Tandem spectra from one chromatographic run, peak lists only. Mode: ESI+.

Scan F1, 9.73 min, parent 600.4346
173.1525 ... 100, 115.1109 ... 49, 429.2840 ... 25, 231.1941 ... 24, 117.0897 ... 23, 371.2391 ... 22, 369.2608 ... 21, 311.2202 ... 16, 427.3017 ... 15, 543.3862 ... 14, 485.3532 ... 13, 445.3184 ... 12, 487.3243 ... 12, 387.2704 ... 11, 81.0325 ... 10, 561.4007 ... 8, 313.1994 ... 8, 486.3469 ... 8

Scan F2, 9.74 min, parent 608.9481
173.1519 ... 100, 115.1103 ... 57, 371.2384 ... 21, 429.2797 ... 21, 231.1958 ... 17, 369.2669 ... 15, 175.1297 ... 12, 117.0907 ... 12, 607.4222 ... 11

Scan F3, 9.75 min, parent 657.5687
339.2896 ... 100, 603.5371 ... 36, 340.2919 ... 21, 604.5361 ... 17, 265.2521 ... 16, 247.2405 ... 8, 605.5393 ... 5, 95.0831 ... 5, 109.0992 ... 5, 357.3077 ... 4

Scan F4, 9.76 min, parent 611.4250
611.4247 ... 100

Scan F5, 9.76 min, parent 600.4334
173.1523 ... 100, 115.1104 ... 51, 429.2826 ... 22, 231.1935 ... 21, 117.0897 ... 21, 311.2198 ... 19, 369.2610 ... 18, 371.2400 ... 18, 485.3477 ... 15, 427.3048 ... 14, 174.1573 ... 12, 387.2705 ... 12, 487.3274 ... 11, 445.3122 ... 10, 503.3541 ... 9, 543.3905 ... 9, 81.0306 ... 8, 545.3677 ... 7

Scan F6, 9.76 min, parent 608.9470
173.1527 ... 100, 231.1950 ... 28, 115.1106 ... 27, 117.0902 ... 21, 174.1548 ... 18, 371.2412 ... 17, 429.2824 ... 16, 369.2566 ... 15

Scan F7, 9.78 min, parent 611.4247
611.4252 ... 100

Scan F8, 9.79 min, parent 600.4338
173.1524 ... 100, 115.1108 ... 50, 117.0907 ... 23, 371.2401 ... 21, 429.2812 ... 20, 311.2191 ... 19, 369.2612 ... 18, 231.1941 ... 17, 387.2704 ... 13, 427.3036 ... 11, 445.3124 ... 11, 543.3876 ... 11, 485.3463 ... 11, 174.1555 ... 10, 503.3582 ... 10, 487.3231 ... 10, 561.4011 ... 7, 81.0317 ... 7

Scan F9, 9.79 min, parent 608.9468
173.1523 ... 100, 115.1107 ... 42, 117.0905 ... 20, 371.2405 ... 20, 231.1934 ... 19, 174.1559 ... 16, 429.2823 ... 13, 369.2606 ... 10, 175.1308 ... 10, 311.2186 ... 10, 427.3025 ... 9, 445.3152 ... 9, 487.3242 ... 9

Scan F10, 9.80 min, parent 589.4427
117.0902 ... 100, 175.1320 ... 43, 173.1524 ... 29, 115.1107 ... 21, 59.0509 ... 15, 233.1733 ... 13, 587.5468 ... 12, 115.0737 ... 11, 99.0793 ... 11, 118.0929 ... 6, 157.1216 ... 5, 101.0956 ... 4, 176.1341 ... 4, 174.1532 ... 4, 234.1755 ... 3

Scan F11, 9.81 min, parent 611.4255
611.4253 ... 100

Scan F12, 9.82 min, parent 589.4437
117.0897 ... 100, 175.1316 ... 33, 173.1527 ... 28, 115.1116 ... 18, 115.0743 ... 13, 59.0508 ... 13, 99.0803 ... 12, 233.1721 ... 12, 587.5493 ... 8, 118.0933 ... 6, 157.1213 ... 5, 176.1362 ... 5, 101.0966 ... 4, 87.0443 ... 4, 174.1566 ... 4

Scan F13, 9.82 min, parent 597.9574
173.1524 ... 100, 115.1107 ... 54, 117.0904 ... 27, 429.2831 ... 22, 369.2615 ... 21, 371.2404 ... 21, 311.2188 ... 19, 231.1942 ... 17, 427.3033 ... 13, 387.2716 ... 13, 445.3152 ... 13, 487.3238 ... 12, 174.1561 ... 11, 485.3442 ... 11, 543.3875 ... 11, 503.3556 ... 10, 81.0310 ... 9, 561.3999 ... 8

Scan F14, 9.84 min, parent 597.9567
173.1519 ... 100, 115.1106 ... 66, 369.2606 ... 28, 117.0902 ... 27, 429.2821 ... 25, 311.2183 ... 22, 371.2404 ... 20, 445.3152 ... 17, 387.2710 ... 16, 427.3033 ... 16, 231.1934 ... 15, 485.3459 ... 13, 543.3873 ... 12, 487.3241 ... 10, 503.3536 ... 9, 81.0315 ... 8, 561.3958 ... 8, 174.1565 ... 8

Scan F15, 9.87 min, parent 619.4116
540.0060 ... 100, 477.9904 ... 38, 558.0181 ... 33, 455.9899 ... 22, 393.9723 ... 21, 475.9931 ... 21, 413.9783 ... 14, 415.9708 ... 13, 541.0088 ... 9, 351.9601 ... 8, 331.9509 ... 7, 619.4089 ... 6, 289.9417 ... 6, 457.9811 ... 5, 329.9563 ... 4, 395.9684 ... 4, 353.9552 ... 4, 333.9473 ... 3

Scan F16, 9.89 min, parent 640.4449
640.4460 ... 100, 611.4240 ... 10, 611.9238 ... 4, 612.4294 ... 2, 173.1534 ... 2

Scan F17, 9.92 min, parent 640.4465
640.4459 ... 100, 173.1522 ... 1

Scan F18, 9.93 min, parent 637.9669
173.1521 ... 100, 115.1149 ... 54, 117.0909 ... 34, 231.1908 ... 26, 311.2232 ... 23

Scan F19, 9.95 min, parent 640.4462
640.4458 ... 100, 173.1526 ... 1

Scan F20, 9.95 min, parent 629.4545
173.1530 ... 100, 115.1106 ... 53, 117.0897 ... 24, 371.2389 ... 23, 429.2844 ... 22, 231.1942 ... 21, 369.2602 ... 17, 174.1563 ... 14, 485.3446 ... 12, 311.2165 ... 12, 487.3263 ... 11, 445.3138 ... 11, 387.2725 ... 10, 175.1323 ... 10, 543.3871 ... 10, 233.1744 ... 9, 601.4265 ... 9, 255.1542 ... 9

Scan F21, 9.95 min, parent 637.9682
173.1523 ... 100, 115.1103 ... 77, 231.1948 ... 32, 369.2562 ... 30, 117.0852 ... 22, 429.2859 ... 17, 311.2204 ... 15, 185.1323 ... 15, 543.3820 ... 14, 371.2372 ... 13, 427.3019 ... 13, 545.3641 ... 13

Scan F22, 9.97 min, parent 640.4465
640.4464 ... 100, 173.1532 ... 1

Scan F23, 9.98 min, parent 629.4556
173.1525 ... 100, 115.1108 ... 46, 117.0895 ... 25, 371.2404 ... 19, 429.2827 ... 18, 369.2609 ... 18, 231.1943 ... 17, 311.2182 ... 15, 174.1556 ... 15, 485.3460 ... 11, 427.3023 ... 11, 387.2731 ... 11, 543.3881 ... 11, 445.3152 ... 10, 503.3575 ... 9, 487.3255 ... 9, 601.4301 ... 8, 81.0309 ... 8

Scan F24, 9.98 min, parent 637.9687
173.1529 ... 100, 115.1116 ... 48, 369.2643 ... 20, 231.1930 ... 17, 429.2848 ... 14, 117.0895 ... 14, 185.1337 ... 13, 311.2166 ... 13, 174.1551 ... 12, 371.2379 ... 10, 214.1529 ... 9, 503.3532 ... 9

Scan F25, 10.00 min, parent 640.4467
640.4467 ... 100

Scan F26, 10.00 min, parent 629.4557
173.1528 ... 100, 115.1108 ... 56, 117.0901 ... 22, 429.2827 ... 20, 369.2612 ... 19, 231.1946 ... 19, 371.2414 ... 19, 311.2176 ... 18, 445.3132 ... 12, 174.1560 ... 12, 487.3242 ... 12, 387.2721 ... 12, 427.3037 ... 11, 601.4312 ... 9, 485.3452 ... 9, 543.3875 ... 8, 185.1331 ... 8, 503.3564 ... 8

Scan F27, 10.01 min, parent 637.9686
173.1526 ... 100, 115.1109 ... 65, 231.1946 ... 24, 429.2824 ... 18, 174.1556 ... 16, 369.2646 ... 16, 371.2430 ... 15, 117.0893 ... 15, 185.1320 ... 15, 445.3161 ... 12, 214.1575 ... 11, 621.4197 ... 10

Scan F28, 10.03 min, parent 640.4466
640.4467 ... 100

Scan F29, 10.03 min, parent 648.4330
648.4352 ... 100, 117.0899 ... 18, 249.0615 ... 15, 175.1296 ... 11, 305.0893 ... 8, 211.0259 ... 7, 247.0472 ... 7, 173.1548 ... 7, 307.1082 ... 7, 423.1905 ... 7, 191.0166 ... 7, 309.0963 ... 7, 481.2363 ... 7, 646.4284 ... 6, 189.0035 ... 6, 365.1472 ... 6, 251.0520 ... 5, 483.2342 ... 5

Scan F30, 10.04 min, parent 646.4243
642.9526 ... 100, 643.4584 ... 30, 642.4499 ... 17, 307.1026 ... 14, 365.1450 ... 14, 115.1121 ... 14, 249.0617 ... 13, 117.0897 ... 12, 305.0869 ... 12, 247.0485 ... 12, 641.9556 ... 11, 641.4493 ... 11, 175.1305 ... 10, 481.2379 ... 7, 173.1523 ... 7, 643.9636 ... 7, 423.1862 ... 6, 646.4203 ... 6

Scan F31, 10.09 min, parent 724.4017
640.4463 ... 100, 640.9476 ... 70, 641.4476 ... 25, 641.9438 ... 5

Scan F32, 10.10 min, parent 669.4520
640.4469 ... 100, 640.9462 ... 82, 641.4504 ... 35, 173.1508 ... 14, 190.9044 ... 12

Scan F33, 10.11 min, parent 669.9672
669.9690 ... 100, 640.4461 ... 9, 640.9420 ... 6, 641.4494 ... 4

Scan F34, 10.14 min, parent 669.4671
669.4666 ... 100, 173.1514 ... 1, 115.1100 ... 1, 640.4581 ... 1

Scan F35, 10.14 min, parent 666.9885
173.1527 ... 100, 115.1098 ... 55, 117.0898 ... 25

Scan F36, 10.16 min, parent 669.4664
669.4666 ... 100, 173.1535 ... 1, 115.1112 ... 1

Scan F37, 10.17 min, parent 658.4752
173.1519 ... 100, 115.1105 ... 53, 117.0898 ... 25, 231.1957 ... 23, 371.2392 ... 22, 311.2188 ... 19, 369.2602 ... 17, 429.2806 ... 15, 174.1548 ... 13, 427.3039 ... 13, 485.3458 ... 11, 445.3119 ... 11, 387.2736 ... 11, 601.4285 ... 11, 313.2028 ... 9, 503.3584 ... 9, 487.3267 ... 8, 561.3943 ... 8

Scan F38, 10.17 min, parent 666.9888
173.1511 ... 100, 115.1105 ... 39, 231.1943 ... 25, 371.2430 ... 21, 429.2851 ... 14, 117.0887 ... 14, 185.1299 ... 13, 369.2562 ... 12, 214.1523 ... 11, 445.3158 ... 10, 174.1565 ... 10, 233.1718 ... 9, 289.2365 ... 9, 503.3478 ... 8

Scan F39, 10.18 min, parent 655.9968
173.1521 ... 100, 115.1112 ... 55, 117.0890 ... 22, 429.2823 ... 22, 371.2392 ... 17, 369.2614 ... 17, 311.2179 ... 15, 231.1946 ... 13, 387.2698 ... 11, 485.3456 ... 11, 543.3871 ... 10, 503.3537 ... 10, 487.3267 ... 10, 427.3030 ... 9, 175.1309 ... 9, 81.0311 ... 9, 445.3166 ... 9, 601.4329 ... 8

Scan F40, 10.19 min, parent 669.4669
669.4669 ... 100, 173.1522 ... 1

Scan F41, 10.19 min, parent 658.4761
173.1520 ... 100, 115.1109 ... 55, 429.2822 ... 23, 117.0902 ... 23, 231.1943 ... 18, 371.2397 ... 16, 369.2624 ... 15, 311.2189 ... 14, 387.2720 ... 13, 174.1547 ... 12, 427.3020 ... 11, 487.3238 ... 10, 543.3886 ... 10, 185.1324 ... 9, 445.3125 ... 9, 485.3461 ... 8, 503.3537 ... 7, 255.1561 ... 7

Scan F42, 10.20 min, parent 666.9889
173.1518 ... 100, 115.1106 ... 39, 117.0901 ... 20, 231.1940 ... 19, 185.1339 ... 17, 369.2643 ... 14, 214.1569 ... 13, 429.2828 ... 13, 311.2178 ... 12, 371.2405 ... 12, 289.2349 ... 11, 174.1562 ... 11, 445.3127 ... 9, 387.2691 ... 9, 59.0510 ... 8, 81.0312 ... 8

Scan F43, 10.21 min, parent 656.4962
173.1527 ... 100, 115.1111 ... 59, 231.1943 ... 27, 429.2826 ... 26, 371.2409 ... 24, 117.0898 ... 23, 369.2603 ... 21, 311.2198 ... 19, 387.2720 ... 14, 485.3441 ... 13, 445.3145 ... 12, 174.1557 ... 11, 487.3246 ... 11, 543.3870 ... 11, 427.3027 ... 11, 601.4304 ... 10, 185.1335 ... 9, 255.1555 ... 9

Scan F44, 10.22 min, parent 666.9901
173.1528 ... 100, 115.1109 ... 56, 231.1945 ... 24, 117.0896 ... 17, 311.2196 ... 16, 429.2832 ... 15, 369.2628 ... 15, 174.1549 ... 14, 214.1529 ... 13, 185.1329 ... 12, 371.2379 ... 12, 427.2989 ... 10, 487.3268 ... 9

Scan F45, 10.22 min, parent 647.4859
117.0902 ... 100, 175.1317 ... 53, 173.1521 ... 32, 115.1108 ... 25, 115.0736 ... 18, 233.1752 ... 17, 59.0513 ... 11, 99.0786 ... 11, 118.0930 ... 7, 176.1364 ... 5, 135.1004 ... 5, 157.1212 ... 5, 174.1565 ... 4, 291.2153 ... 4, 87.0456 ... 4

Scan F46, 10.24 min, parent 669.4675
669.4676 ... 100, 173.1521 ... 1

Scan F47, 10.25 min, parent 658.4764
173.1526 ... 100, 115.1107 ... 59, 117.0904 ... 20, 231.1943 ... 19, 429.2833 ... 18, 371.2397 ... 16, 369.2607 ... 16, 311.2181 ... 14, 174.1559 ... 12, 387.2713 ... 11, 445.3134 ... 10, 427.3047 ... 10, 487.3239 ... 9, 185.1329 ... 9, 485.3428 ... 9, 81.0307 ... 8, 543.3890 ... 8, 503.3555 ... 7

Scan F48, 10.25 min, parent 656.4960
173.1528 ... 100, 115.1110 ... 48, 117.0897 ... 22, 371.2409 ... 19, 429.2825 ... 18, 231.1930 ... 17, 311.2184 ... 15, 369.2588 ... 13, 387.2710 ... 11, 427.3035 ... 11, 543.3879 ... 10, 174.1558 ... 10, 445.3138 ... 10, 485.3473 ... 9, 487.3242 ... 9, 503.3579 ... 9, 81.0311 ... 8, 185.1336 ... 8

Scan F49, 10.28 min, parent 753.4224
669.4669 ... 100, 669.9675 ... 70, 670.4691 ... 30, 670.9688 ... 8

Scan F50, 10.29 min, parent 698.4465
669.4650 ... 100, 669.9667 ... 85, 670.4693 ... 32, 670.9730 ... 15

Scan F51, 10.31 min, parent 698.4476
669.4651 ... 100, 669.9670 ... 88, 670.4731 ... 34, 173.1518 ... 19

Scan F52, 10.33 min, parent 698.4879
698.4877 ... 100, 669.9750 ... 6, 669.4656 ... 4, 173.1537 ... 2, 670.4674 ... 1

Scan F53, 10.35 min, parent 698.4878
698.4866 ... 100, 173.1515 ... 1, 115.1117 ... 1, 185.1350 ... 1, 669.4728 ... 1

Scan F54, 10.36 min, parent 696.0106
173.1511 ... 100, 115.1123 ... 81, 117.0883 ... 58, 231.1935 ... 44

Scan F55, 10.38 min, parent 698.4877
698.4883 ... 100, 173.1525 ... 1, 115.1108 ... 1

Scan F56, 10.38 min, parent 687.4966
173.1526 ... 100, 115.1107 ... 55, 117.0901 ... 22, 231.1959 ... 16, 371.2376 ... 16, 429.2838 ... 16, 174.1574 ... 13, 369.2613 ... 13, 311.2179 ... 11, 185.1329 ... 11, 485.3445 ... 9, 255.1561 ... 9, 214.1526 ... 8, 487.3273 ... 8, 387.2701 ... 7, 659.4695 ... 7, 233.1718 ... 7, 427.3018 ... 7

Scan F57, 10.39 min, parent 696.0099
173.1517 ... 100, 115.1104 ... 72, 231.1909 ... 32, 369.2640 ... 26, 429.2823 ... 26, 311.2173 ... 22, 487.3232 ... 19, 214.1527 ... 17, 174.1577 ... 15, 117.0883 ... 13, 371.2445 ... 12, 175.1356 ... 12, 185.1346 ... 11, 677.4924 ... 11, 601.4277 ... 10

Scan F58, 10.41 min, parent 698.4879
698.4877 ... 100, 173.1512 ... 1, 115.1104 ... 1

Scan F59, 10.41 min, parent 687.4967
173.1524 ... 100, 115.1109 ... 45, 117.0902 ... 22, 231.1930 ... 22, 429.2841 ... 19, 369.2608 ... 17, 371.2396 ... 15, 543.3853 ... 12, 311.2189 ... 11, 485.3442 ... 10, 185.1328 ... 10, 174.1538 ... 10, 387.2709 ... 9, 81.0305 ... 9, 487.3275 ... 9, 445.3138 ... 9, 427.3028 ... 8, 233.1735 ... 7

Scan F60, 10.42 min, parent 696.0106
173.1525 ... 100, 115.1108 ... 52, 231.1951 ... 31, 117.0901 ... 21, 214.1558 ... 18, 174.1543 ... 15, 185.1332 ... 14, 371.2436 ... 13, 387.2696 ... 13, 679.4744 ... 12, 175.1313 ... 11, 429.2790 ... 11, 621.4229 ... 10, 427.3042 ... 10, 503.3579 ... 9, 369.2634 ... 9, 81.0313 ... 9

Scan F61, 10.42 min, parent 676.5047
117.0899 ... 100, 175.1316 ... 43, 173.1525 ... 32, 115.1104 ... 25, 115.0756 ... 10, 118.0927 ... 10, 99.0776 ... 9, 233.1762 ... 8, 174.1544 ... 5, 291.2167 ... 5, 157.1214 ... 5, 101.0948 ... 5, 176.1362 ... 4, 59.0491 ... 4

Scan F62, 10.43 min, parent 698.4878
698.4880 ... 100, 173.1523 ... 1, 115.1109 ... 1

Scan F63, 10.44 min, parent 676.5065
117.0903 ... 100, 175.1310 ... 49, 173.1516 ... 47, 115.1105 ... 29, 233.1745 ... 22, 59.0509 ... 16, 115.0741 ... 12, 99.0791 ... 11, 174.1562 ... 8, 176.1343 ... 8, 118.0938 ... 6, 291.2140 ... 4

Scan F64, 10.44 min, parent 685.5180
173.1524 ... 100, 115.1110 ... 51, 231.1930 ... 24, 117.0902 ... 21, 429.2839 ... 17, 371.2394 ... 16, 174.1559 ... 13, 311.2171 ... 12, 369.2617 ... 12, 185.1331 ... 10, 445.3139 ... 9, 427.3001 ... 9, 485.3427 ... 9, 487.3231 ... 9, 543.3873 ... 9, 233.1744 ... 9, 387.2718 ... 8, 81.0311 ... 7

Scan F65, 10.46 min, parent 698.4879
698.4880 ... 100, 173.1523 ... 1, 115.1105 ... 1

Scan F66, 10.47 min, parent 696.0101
173.1523 ... 100, 115.1111 ... 63, 231.1944 ... 28, 185.1325 ... 21, 117.0899 ... 16, 214.1551 ... 14, 174.1563 ... 11, 429.2834 ... 10, 543.3853 ... 9, 371.2424 ... 9, 369.2610 ... 8, 487.3212 ... 8, 445.3138 ... 8, 679.4513 ... 8

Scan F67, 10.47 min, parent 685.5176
173.1522 ... 100, 115.1109 ... 54, 117.0898 ... 22, 231.1953 ... 20, 371.2403 ... 18, 429.2822 ... 17, 311.2182 ... 15, 369.2608 ... 14, 487.3234 ... 12, 387.2720 ... 11, 185.1319 ... 11, 543.3880 ... 10, 485.3430 ... 10, 174.1563 ... 10, 445.3125 ... 9, 601.4265 ... 9, 233.1737 ... 9, 427.3018 ... 8

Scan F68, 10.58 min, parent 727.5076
727.5087 ... 100, 173.1536 ... 3, 231.1894 ... 1, 185.1347 ... 1, 115.1076 ... 1, 725.4952 ... 1, 255.1566 ... 1, 698.9910 ... 1

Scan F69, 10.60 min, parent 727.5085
727.5092 ... 100, 173.1528 ... 1, 115.1111 ... 1, 231.1936 ... 1, 185.1321 ... 1

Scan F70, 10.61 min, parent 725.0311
173.1518 ... 100, 115.1097 ... 37, 117.0909 ... 17, 429.2802 ... 16, 185.1360 ... 15, 233.1713 ... 14, 232.1956 ... 14, 231.1964 ... 13, 214.1550 ... 13, 369.2629 ... 12, 289.2341 ... 12, 371.2418 ... 12, 174.1526 ... 10, 427.3028 ... 9, 313.1942 ... 8, 717.5103 ... 8

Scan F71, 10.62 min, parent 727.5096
727.5089 ... 100, 173.1517 ... 2, 115.1111 ... 1, 231.1953 ... 1

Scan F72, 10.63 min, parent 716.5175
173.1521 ... 100, 115.1109 ... 59, 231.1931 ... 26, 429.2817 ... 19, 185.1322 ... 18, 369.2576 ... 15, 117.0910 ... 15, 174.1570 ... 13, 371.2371 ... 11, 445.3123 ... 11, 289.2379 ... 10, 485.3484 ... 10, 311.2198 ... 10, 81.0305 ... 9, 543.3911 ... 9, 487.3277 ... 9, 427.2993 ... 8, 387.2716 ... 7

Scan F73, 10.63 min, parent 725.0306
173.1523 ... 100, 115.1116 ... 40, 231.1922 ... 28, 214.1511 ... 22, 185.1327 ... 20, 427.3006 ... 12, 429.2740 ... 12, 117.0905 ... 11, 371.2397 ... 10, 311.2164 ... 10, 487.3288 ... 10, 369.2603 ... 9, 174.1607 ... 9, 445.3086 ... 7, 233.1758 ... 7, 347.2848 ... 7, 485.3485 ... 6

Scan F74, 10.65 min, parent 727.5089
727.5085 ... 100, 173.1530 ... 2, 115.1105 ... 1

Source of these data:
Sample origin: Mus musculus
MS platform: impact
Preparation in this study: C18 reversed-phase UHPLC, Bruker Maxis Impact QTOF, positive polarity data-dependent MS/MS; 5 µL injection; samples in 96-well plates.
Method: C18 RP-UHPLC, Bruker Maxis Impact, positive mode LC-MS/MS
